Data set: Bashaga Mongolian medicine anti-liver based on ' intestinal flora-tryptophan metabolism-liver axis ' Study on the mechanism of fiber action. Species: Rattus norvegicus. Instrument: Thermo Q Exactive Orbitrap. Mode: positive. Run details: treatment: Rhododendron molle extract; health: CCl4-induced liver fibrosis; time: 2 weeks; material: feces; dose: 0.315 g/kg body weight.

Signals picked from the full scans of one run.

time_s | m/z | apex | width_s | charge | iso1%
90 | 151.0866 | 3.7e5 | 13 | - | -
90 | 108.9141 | 3.5e5 | 8 | - | -
90 | 288.1551 | 3.5e5 | 13 | - | -
90 | 196.1081 | 3.2e5 | 15 | - | -
90 | 233.9821 | 2.9e5 | 11 | - | -
90 | 230.1863 | 2.7e5 | 13 | - | -
90 | 234.1084 | 2.6e5 | 13 | - | -
90 | 344.1448 | 2.5e5 | 8 | - | -
90 | 131.0340 | 2.4e5 | 8 | - | -
90 | 252.1342 | 2.1e5 | 9 | - | -
90 | 219.9902 | 1.8e5 | 8 | - | -
92 | 164.0918 | 2.0e6 | 11 | - | -
92 | 113.0713 | 1.9e6 | 11 | - | -
92 | 206.1023 | 1.3e6 | 15 | - | -
92 | 275.1599 | 1.1e6 | 11 | - | -
92 | 234.9900 | 9.9e5 | 13 | - | -
92 | 330.1181 | 7.9e5 | 6 | - | -
92 | 260.1968 | 7.7e5 | 8 | - | -
92 | 200.1757 | 7.5e5 | 8 | - | -
92 | 451.0298 | 7.5e5 | 8 | - | -
92 | 198.0972 | 6.0e5 | 11 | - | -
92 | 192.1230 | 5.5e5 | 15 | - | -
92 | 253.0002 | 5.1e5 | 11 | - | -
92 | 114.0553 | 5.0e5 | 13 | - | -
92 | 220.9742 | 5.0e5 | 11 | - | -
92 | 141.0659 | 4.7e5 | 6 | - | -
92 | 205.1183 | 4.7e5 | 19 | - | -
92 | 279.0000 | 4.5e5 | 11 | - | -
92 | 302.1708 | 4.4e5 | 11 | - | -
92 | 236.1128 | 4.3e5 | 17 | - | -
92 | 127.0392 | 4.2e5 | 26 | - | -
92 | 262.9847 | 4.2e5 | 21 | - | -
92 | 316.1023 | 4.0e5 | 11 | - | -
92 | 245.0767 | 3.9e5 | 8 | - | -
92 | 259.1650 | 3.5e5 | 11 | - | -
92 | 298.0964 | 3.4e5 | 8 | - | -
92 | 177.1001 | 3.4e5 | 8 | - | -
92 | 137.0710 | 3.3e5 | 8 | - | -
92 | 308.1339 | 3.3e5 | 21 | - | -
92 | 230.0771 | 3.1e5 | 11 | - | -
92 | 216.9793 | 3.1e5 | 21 | - | -
92 | 294.0030 | 2.9e5 | 8 | - | -
92 | 198.9690 | 2.8e5 | 17 | - | -
92 | 158.0925 | 2.8e5 | 15 | - | -
92 | 224.5999 | 2.7e5 | 13 | - | -
92 | 230.1022 | 2.7e5 | 17 | - | -
92 | 307.1135 | 2.7e5 | 19 | - | -
92 | 275.9930 | 2.7e5 | 11 | - | -
92 | 217.1546 | 2.4e5 | 11 | - | -
92 | 212.1757 | 2.3e5 | 11 | - | -
92 | 138.5119 | 2.2e5 | 15 | - | -
92 | 215.9716 | 2.1e5 | 11 | - | -
92 | 252.1079 | 2.1e5 | 23 | - | -
92 | 328.1864 | 1.8e5 | 13 | - | -
95 | 174.9689 | 2.4e6 | 15 | - | -
95 | 176.0920 | 2.2e6 | 13 | - | -
95 | 134.0813 | 1.9e6 | 13 | - | -
95 | 166.0533 | 9.9e5 | 8 | - | -
95 | 146.0812 | 8.2e5 | 15 | - | -
95 | 208.1180 | 8.1e5 | 13 | - | -
95 | 206.1387 | 7.9e5 | 13 | - | -
95 | 150.1125 | 6.1e5 | 8 | - | -
95 | 218.1023 | 5.2e5 | 28 | - | -
95 | 130.0613 | 5.1e5 | 13 | - | -
95 | 286.1396 | 3.7e5 | 15 | - | -
95 | 177.0870 | 3.6e5 | 17 | - | -
95 | 172.9735 | 2.1e5 | 8 | - | -
95 | 282.1185 | 1.8e5 | 21 | - | -
97 | 265.0004 | 2.2e6 | 13 | - | -
97 | 240.9559 | 2.2e6 | 9 | - | -
97 | 186.9688 | 1.8e6 | 15 | - | -
97 | 175.1078 | 1.6e6 | 19 | - | -
97 | 176.1281 | 1.5e6 | 9 | - | -
97 | 173.0421 | 1.3e6 | 11 | - | -
97 | 291.1372 | 1.2e6 | 6 | - | -
97 | 178.0197 | 1.2e6 | 6 | - | -
97 | 222.9899 | 1.2e6 | 11 | - | -
97 | 355.0321 | 1.1e6 | 11 | - | -
97 | 133.0596 | 1.1e6 | 6 | - | -
97 | 132.9584 | 1.1e6 | 17 | - | -
97 | 174.0220 | 9.5e5 | 6 | - | -
97 | 204.9794 | 9.0e5 | 13 | - | -
97 | 132.0657 | 8.7e5 | 15 | - | -
97 | 263.9927 | 8.3e5 | 11 | - | -
97 | 248.9895 | 7.2e5 | 13 | - | -
97 | 144.9584 | 6.5e5 | 15 | - | -
97 | 219.0349 | 6.2e5 | 11 | - | -
97 | 242.9528 | 5.8e5 | 9 | - | -
97 | 235.0124 | 5.8e5 | 13 | - | -
97 | 246.0059 | 5.7e5 | 9 | - | -
97 | 263.1600 | 5.3e5 | 13 | - | -
97 | 421.0191 | 5.3e5 | 9 | - | -
97 | 243.1451 | 5.1e5 | 17 | - | -
97 | 158.0813 | 4.9e5 | 13 | - | -
97 | 202.1914 | 4.8e5 | 9 | - | -
97 | 170.0335 | 4.4e5 | 6 | - | -
97 | 133.0496 | 4.1e5 | 9 | - | -
97 | 254.9805 | 4.1e5 | 11 | - | -
97 | 135.9455 | 4.0e5 | 28 | - | -
97 | 244.1656 | 3.4e5 | 26 | - | -
